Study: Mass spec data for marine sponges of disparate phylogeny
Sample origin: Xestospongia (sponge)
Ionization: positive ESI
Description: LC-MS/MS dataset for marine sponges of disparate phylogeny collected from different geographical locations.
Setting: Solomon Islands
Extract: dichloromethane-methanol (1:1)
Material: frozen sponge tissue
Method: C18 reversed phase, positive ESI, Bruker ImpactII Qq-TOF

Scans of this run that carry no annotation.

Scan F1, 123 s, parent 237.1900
96.0811=12;
135.0438=10;
162.0551=15;
222.1856=74;
225.0783=20;
228.1853=58;
229.1924=44;
237.1905=100

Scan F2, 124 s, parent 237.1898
96.0808=12;
135.0442=10;
137.0603=10;
162.0544=16;
222.1852=69;
225.0768=21;
228.1848=45;
229.1926=48;
230.1835=12;
237.1906=100

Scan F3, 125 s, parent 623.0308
125.9910=5;
269.9364=6;
274.9323=5;
287.9472=5;
289.9432=9;
290.9278=6;
291.9388=5;
311.9469=4;
329.9563=5;
331.9534=14;
351.9603=11;
352.9461=4;
353.9556=4;
373.9625=5;
391.9762=4;
393.9709=28;
395.9664=4;
413.9774=17;
415.9722=13;
455.9881=20;
457.9842=7;
475.9939=25;
477.9899=34;
540.0060=68;
541.0098=11;
558.0162=25;
623.0328=100

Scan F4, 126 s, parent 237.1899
96.0806=18;
162.0552=19;
222.1850=98;
225.0785=26;
228.1851=63;
229.1923=50;
230.1843=16;
237.1909=100

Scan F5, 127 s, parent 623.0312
125.9915=10;
186.9636=5;
269.9366=9;
274.9333=5;
287.9476=5;
289.9430=10;
290.9269=7;
291.9393=6;
311.9471=5;
329.9574=6;
331.9543=18;
333.9498=5;
349.9648=4;
351.9601=15;
353.9558=7;
373.9648=5;
393.9710=31;
395.9674=7;
413.9767=18;
415.9732=16;
455.9880=22;
457.9832=7;
475.9942=27;
477.9902=37;
540.0067=84;
541.0101=9;
558.0170=31;
623.0328=100

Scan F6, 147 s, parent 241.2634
86.0968=81;
96.0807=36;
116.0491=40;
162.0552=51;
225.0779=59;
230.1829=41;
231.1898=45;
235.1935=73;
239.1886=47;
241.2636=100

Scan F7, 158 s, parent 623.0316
125.9910=6;
186.9635=4;
269.9370=7;
287.9481=4;
289.9427=9;
290.9274=5;
291.9376=5;
329.9587=5;
331.9541=18;
333.9493=5;
351.9596=12;
352.9442=5;
353.9559=5;
371.9676=4;
373.9633=6;
393.9710=31;
395.9681=5;
413.9768=20;
415.9724=16;
455.9878=22;
457.9824=9;
475.9929=27;
477.9892=39;
478.9893=4;
540.0065=83;
541.0078=10;
558.0170=29;
623.0317=100

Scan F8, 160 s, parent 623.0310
125.9914=8;
267.9417=4;
269.9372=8;
289.9434=10;
290.9268=7;
291.9396=5;
309.9521=5;
311.9486=5;
329.9583=6;
331.9546=16;
333.9491=5;
351.9598=12;
353.9552=6;
371.9699=4;
373.9638=5;
391.9762=4;
393.9704=28;
395.9670=5;
413.9774=17;
415.9726=17;
455.9872=21;
457.9832=7;
475.9932=26;
477.9898=40;
540.0067=76;
541.0104=11;
558.0173=26;
623.0327=100

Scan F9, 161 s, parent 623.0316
125.9914=5;
269.9371=7;
289.9442=10;
290.9266=4;
309.9517=5;
311.9477=4;
329.9586=6;
331.9543=15;
333.9503=5;
351.9596=10;
353.9559=6;
373.9659=6;
391.9772=4;
393.9716=26;
395.9689=4;
411.9830=4;
413.9776=16;
415.9731=14;
455.9882=22;
457.9845=5;
475.9944=26;
477.9904=34;
478.9920=4;
540.0067=69;
541.0078=10;
558.0182=26;
559.0192=5;
623.0328=100

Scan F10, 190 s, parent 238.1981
96.0810=9;
208.1695=5;
222.1852=100;
223.1881=4;
228.1852=9;
229.1929=20;
236.2008=23;
238.1977=16

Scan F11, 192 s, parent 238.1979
96.0813=11;
194.1904=5;
208.1699=4;
222.1852=100;
223.1879=5;
228.1853=9;
229.1929=18;
236.2006=19;
238.1976=18

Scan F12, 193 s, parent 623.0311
125.9915=6;
248.9810=5;
269.9361=7;
289.9440=9;
290.9283=7;
291.9391=7;
309.9528=5;
311.9478=6;
329.9580=5;
331.9540=14;
333.9514=4;
349.9643=5;
351.9599=12;
353.9559=6;
373.9641=6;
393.9710=30;
395.9681=5;
413.9768=16;
415.9726=15;
455.9881=25;
457.9863=7;
475.9938=28;
477.9898=38;
540.0067=80;
541.0101=11;
558.0175=29;
559.0216=5;
623.0327=100

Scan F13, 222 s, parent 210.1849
70.0656=7;
86.0965=5;
96.0811=5;
201.1803=31;
210.1851=100

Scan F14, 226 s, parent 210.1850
70.0656=6;
201.1799=44;
210.1850=100

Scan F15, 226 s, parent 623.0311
125.9915=5;
269.9367=7;
274.9320=5;
289.9434=11;
290.9285=6;
291.9386=6;
309.9513=6;
311.9480=5;
329.9567=7;
331.9537=15;
349.9641=5;
351.9592=13;
353.9559=5;
373.9651=6;
393.9704=30;
395.9671=5;
413.9774=20;
415.9732=16;
455.9883=21;
457.9828=8;
475.9936=27;
477.9901=43;
540.0063=89;
541.0096=10;
558.0175=30;
559.0189=5;
623.0321=100

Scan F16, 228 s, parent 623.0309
125.9911=11;
269.9369=9;
287.9467=8;
289.9439=13;
290.9278=8;
291.9393=6;
311.9476=6;
331.9531=20;
333.9498=5;
349.9653=5;
351.9603=12;
353.9561=9;
393.9700=31;
395.9665=6;
413.9775=18;
415.9718=18;
455.9878=27;
457.9815=10;
475.9937=28;
477.9900=39;
478.9886=5;
540.0056=87;
541.0118=9;
558.0168=36;
623.0330=100

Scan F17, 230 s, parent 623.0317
125.9920=5;
248.9800=5;
269.9367=7;
287.9482=5;
289.9441=11;
290.9274=6;
291.9390=7;
309.9524=5;
311.9476=6;
329.9568=6;
331.9535=17;
333.9488=5;
349.9639=5;
351.9599=8;
353.9551=6;
373.9648=5;
393.9707=29;
395.9663=5;
413.9767=19;
415.9725=15;
455.9876=22;
457.9843=6;
475.9938=24;
477.9892=37;
540.0065=77;
541.0071=8;
558.0167=26;
623.0330=100

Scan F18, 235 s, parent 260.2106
96.0814=6;
207.1806=6;
235.1931=12;
236.2010=5;
244.1987=100;
245.1995=8;
251.1888=13;
252.1962=12

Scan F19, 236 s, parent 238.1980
96.0810=9;
222.1852=24;
227.1958=13;
228.1851=24;
229.1929=100;
230.1943=6;
231.1909=6;
236.2009=53;
238.1982=30

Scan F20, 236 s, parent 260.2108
96.0812=9;
235.1935=12;
236.2007=6;
243.1905=7;
244.1985=100;
245.2019=9;
251.1883=10;
252.1952=10

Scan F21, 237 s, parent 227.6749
96.0810=22;
218.6686=15;
222.1861=25;
227.6752=100

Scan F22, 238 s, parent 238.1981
96.0808=14;
110.0965=4;
222.1852=27;
227.1951=8;
228.1849=25;
229.1928=100;
230.1935=5;
231.1904=9;
236.2007=39;
238.1979=34

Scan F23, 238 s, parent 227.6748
96.0809=48;
221.1772=40;
222.1856=88;
227.6744=100

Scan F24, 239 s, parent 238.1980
96.0810=10;
222.1851=25;
227.1956=4;
228.1854=22;
229.1928=100;
230.1940=6;
231.1906=8;
236.2007=27;
238.1974=24

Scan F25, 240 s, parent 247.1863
96.0808=8;
222.1852=5;
229.1930=100;
230.1952=6;
236.2003=32;
237.1908=7;
245.2035=19;
247.1866=8

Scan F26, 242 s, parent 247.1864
96.0809=10;
208.1863=4;
222.1847=6;
229.1930=100;
230.1951=7;
236.2003=44;
237.1907=11;
238.1978=6;
245.2034=29;
247.1864=11

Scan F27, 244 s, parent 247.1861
86.0960=4;
96.0811=16;
110.0966=5;
208.1712=5;
222.1857=10;
228.1853=5;
229.1932=100;
230.1950=8;
231.1902=7;
236.2002=83;
237.1911=19;
238.1971=8;
244.1988=6;
245.2025=57;
247.1857=20

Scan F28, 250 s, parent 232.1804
96.0806=19;
110.0964=5;
112.0765=4;
136.1122=4;
221.1774=10;
222.1853=100;
223.1761=22;
224.1814=4;
230.2001=77;
232.1807=47

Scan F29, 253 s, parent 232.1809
96.0808=15;
221.1771=6;
222.1852=62;
223.1752=15;
224.1820=4;
230.2005=100;
232.1813=29

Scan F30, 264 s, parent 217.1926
96.0807=12;
122.0968=4;
199.1639=7;
201.1797=100;
208.1690=5;
208.1878=10;
209.1776=10;
212.1529=5;
212.8129=4;
217.1915=7

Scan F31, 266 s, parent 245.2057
96.0811=14;
110.0966=4;
207.1802=4;
215.1777=5;
222.1857=5;
229.1930=100;
230.1960=5;
235.1930=14;
236.2008=65;
243.1905=7;
245.2052=35

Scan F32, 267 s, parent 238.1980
96.0810=12;
222.1853=16;
227.1955=15;
228.1853=19;
229.1929=100;
230.1935=5;
231.1904=13;
236.2007=77;
238.1980=46

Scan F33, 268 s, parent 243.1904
96.0808=7;
229.1927=100;
235.1926=7;
236.2004=28;
243.1903=4

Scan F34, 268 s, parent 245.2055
96.0809=8;
229.1929=100;
230.1959=5;
235.1927=7;
236.2005=28;
245.2053=22

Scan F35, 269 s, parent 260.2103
96.0811=14;
229.1932=22;
235.1931=10;
236.2006=25;
244.1983=100;
245.2056=36;
251.2053=10;
252.1970=9;
258.1954=11

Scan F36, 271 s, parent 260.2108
96.0810=12;
110.0963=4;
229.1933=6;
235.1928=13;
236.2005=23;
244.1983=100;
245.2054=26;
251.2059=13;
252.1962=8;
258.1958=9;
260.2103=17

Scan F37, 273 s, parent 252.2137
96.0810=11;
208.1877=7;
215.1776=5;
222.1852=4;
236.2010=100;
237.2036=13;
248.2010=5;
252.2131=12

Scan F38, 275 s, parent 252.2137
96.0810=9;
208.1877=5;
215.1774=4;
236.2008=100;
237.2035=10;
248.2010=4;
252.2130=9

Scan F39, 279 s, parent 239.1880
96.0811=8;
229.1927=18;
230.1827=13;
236.2005=19;
237.2036=100;
239.1878=31

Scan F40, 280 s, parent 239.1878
96.0809=7;
229.1925=12;
230.1824=13;
236.2003=18;
237.2034=100;
239.1876=30

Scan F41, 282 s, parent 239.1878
96.0811=11;
221.1769=8;
222.1850=6;
229.1926=11;
230.1824=30;
236.2005=18;
237.2034=100;
239.1875=69

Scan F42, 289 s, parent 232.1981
96.0810=11;
222.1854=16;
223.1928=100;
224.1976=6;
230.1997=17;
232.1979=39

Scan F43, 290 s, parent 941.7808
471.3938=100;
472.3972=32;
473.4035=6;
475.3888=11

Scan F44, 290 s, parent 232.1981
96.0810=10;
222.1852=13;
223.1926=100;
224.1967=6;
230.1993=10;
232.1978=40

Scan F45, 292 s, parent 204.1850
95.0856=3;
96.0810=10;
110.0966=4;
137.0593=4;
194.1720=7;
195.1798=37;
202.1871=80;
204.1848=100

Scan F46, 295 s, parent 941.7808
471.3938=100;
472.3971=32;
473.4056=10;
475.3890=5

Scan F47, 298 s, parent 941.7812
445.3782=5;
471.3941=100;
472.3975=32;
473.4046=7;
475.3894=13

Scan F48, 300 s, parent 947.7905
445.3781=66;
446.3815=19;
459.3940=12;
461.3730=32;
462.3758=8;
471.3943=7;
472.3977=6;
473.4041=5;
475.3885=28;
476.3925=10;
477.4044=49;
478.4081=15;
479.3836=100;
480.3871=22

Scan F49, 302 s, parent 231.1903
95.0856=2;
96.0809=7;
110.0967=2;
194.1718=2;
194.1897=2;
206.1899=3;
208.1874=12;
210.1849=2;
222.1848=41;
223.1923=21;
229.1926=7;
231.1901=100

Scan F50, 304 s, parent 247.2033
96.0810=14;
194.1724=10;
194.1894=4;
206.1906=8;
208.1879=27;
222.1850=21;
230.2005=19;
231.1901=100;
232.1934=5;
236.2005=21;
237.2069=7;
238.1980=4;
245.2056=25;
247.2031=30

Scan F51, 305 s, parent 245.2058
96.0809=13;
194.1718=10;
206.1902=8;
208.1874=25;
222.1849=21;
229.1926=8;
230.2003=13;
231.1901=100;
235.1936=4;
236.2004=18;
237.2074=10;
238.1982=4;
243.2079=25;
245.2055=30
